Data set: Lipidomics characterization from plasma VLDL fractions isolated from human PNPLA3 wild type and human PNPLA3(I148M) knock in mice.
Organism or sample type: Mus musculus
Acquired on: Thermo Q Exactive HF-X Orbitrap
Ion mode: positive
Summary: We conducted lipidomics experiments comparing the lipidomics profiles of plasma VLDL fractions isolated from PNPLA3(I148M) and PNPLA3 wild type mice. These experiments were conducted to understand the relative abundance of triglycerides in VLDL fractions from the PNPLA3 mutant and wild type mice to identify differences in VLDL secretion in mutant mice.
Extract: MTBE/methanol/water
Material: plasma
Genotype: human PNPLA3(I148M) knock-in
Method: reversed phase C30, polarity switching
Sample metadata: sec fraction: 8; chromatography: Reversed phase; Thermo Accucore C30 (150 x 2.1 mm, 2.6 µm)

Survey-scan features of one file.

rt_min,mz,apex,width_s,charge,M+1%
21.77,212.1757,1.6e5,7,-,-
21.77,815.7168,1.4e5,11,-,-
21.79,229.1048,1.6e5,11,-,-
21.79,323.1825,1.4e5,16,-,-
21.79,335.2188,1.3e5,8,-,-
21.79,251.1254,1.1e5,14,-,-
21.80,222.1348,1.7e5,18,-,-
21.80,240.1080,1.5e5,39,-,-
21.80,689.6433,1.4e5,16,-,-
21.80,228.1456,1.4e5,11,-,-
21.80,240.1529,1.4e5,17,-,-
21.80,269.1358,1.1e5,6,-,-
21.82,249.1563,2.0e5,61,-,-
21.82,518.2599,1.7e5,33,-,-
21.82,343.2457,1.5e5,59,-,-
21.82,215.1390,1.4e5,26,-,-
21.82,311.2077,1.4e5,21,-,-
21.82,325.2599,1.3e5,7,-,-
21.82,323.2441,1.2e5,12,-,-
21.83,393.2974,1.5e5,11,-,-
21.83,969.8901,1.3e5,17,-,-
21.83,276.1568,1.2e5,8,-,-
21.83,380.2775,1.2e5,8,-,-
21.85,477.4784,1.4e5,27,-,-
21.85,211.1691,1.0e5,7,-,-
21.86,278.2689,1.7e5,25,-,-
21.86,466.3765,1.5e5,8,-,-
21.86,229.1913,1.2e5,21,-,-
21.86,263.1113,1.1e5,9,-,-
21.89,331.2091,1.6e5,46,-,-
21.89,218.1081,1.1e5,7,-,-
21.90,287.1466,2.2e5,91,-,-
21.90,221.1012,2.2e5,82,-,-
21.90,220.1057,1.7e5,17,-,-
21.90,561.5721,1.7e5,44,-,-
21.90,706.6425,1.2e5,11,-,-
21.90,216.1458,1.2e5,6,-,-
21.92,744.6748,2.0e5,81,-,-
21.93,453.3979,1.7e5,14,-,-
21.93,325.1982,1.6e5,27,-,-
21.95,293.1721,1.6e5,29,-,-
21.95,591.5646,1.6e5,9,-,-
21.95,212.1394,1.5e5,6,-,-
21.95,245.1608,1.2e5,8,-,-
21.96,918.8496,1.5e5,4,-,-
21.96,309.1534,1.3e5,9,-,-
21.98,288.1302,1.3e5,10,-,-
21.98,284.1970,1.1e5,14,-,-
21.98,312.2021,1.1e5,9,-,-
21.99,279.1439,1.9e5,24,-,-
21.99,1071.9396,1.7e5,18,-,-
21.99,745.7550,1.7e5,32,-,-
21.99,444.1864,1.6e5,33,-,-
21.99,429.3189,1.4e5,11,-,-
21.99,228.1457,1.4e5,4,-,-
21.99,266.2227,1.2e5,4,-,-
21.99,238.1914,1.1e5,7,-,-
22.01,288.2533,1.5e5,11,-,-
22.01,252.1085,1.3e5,5,-,-
22.01,235.1915,1.2e5,7,-,-
22.02,930.8486,2.9e5,7,1,65
22.02,241.0696,1.9e5,13,-,-
22.02,220.1058,1.7e5,43,-,-
22.02,730.6585,1.7e5,4,-,-
22.02,271.1764,1.5e5,42,-,-
22.02,547.2889,1.4e5,13,-,-
22.02,392.2879,1.4e5,39,-,-
22.02,589.6036,1.4e5,10,-,-
22.02,339.2139,1.2e5,13,-,-
22.02,299.2192,1.1e5,11,-,-
22.04,257.1361,1.6e5,64,-,-
22.04,341.1934,1.4e5,17,-,-
22.04,281.2335,1.4e5,18,-,-
22.04,798.7197,1.3e5,7,-,-
22.04,371.1020,1.3e5,11,-,-
22.04,341.2297,1.2e5,23,-,-
22.05,222.1348,1.3e5,6,-,-
22.05,201.1235,1.3e5,7,-,-
22.07,701.7294,1.5e5,7,-,-
22.07,323.1826,1.4e5,10,-,-
22.07,222.1713,1.4e5,18,-,-
22.07,381.3404,1.2e5,5,-,-
22.08,390.2978,2.6e5,123,-,-
22.08,757.6936,1.4e5,9,-,-
22.08,251.1254,1.3e5,5,-,-
22.08,264.1811,1.3e5,14,-,-
22.08,773.7863,1.3e5,8,-,-
22.09,717.7240,2.0e5,70,-,-
22.09,212.1758,1.9e5,69,-,-
22.09,735.6380,1.7e5,54,-,-
22.09,277.2021,1.7e5,9,-,-
22.09,1099.0929,1.6e5,12,-,-
22.09,440.3138,1.4e5,52,-,-
22.09,442.3297,1.2e5,9,-,-
22.11,751.6329,2.3e5,88,-,-
22.11,1042.0258,1.8e5,6,-,-
22.11,263.1115,1.6e5,13,-,-
22.11,205.0749,1.5e5,17,-,-
22.11,213.1710,1.4e5,12,-,-
22.11,499.4040,1.4e5,23,-,-
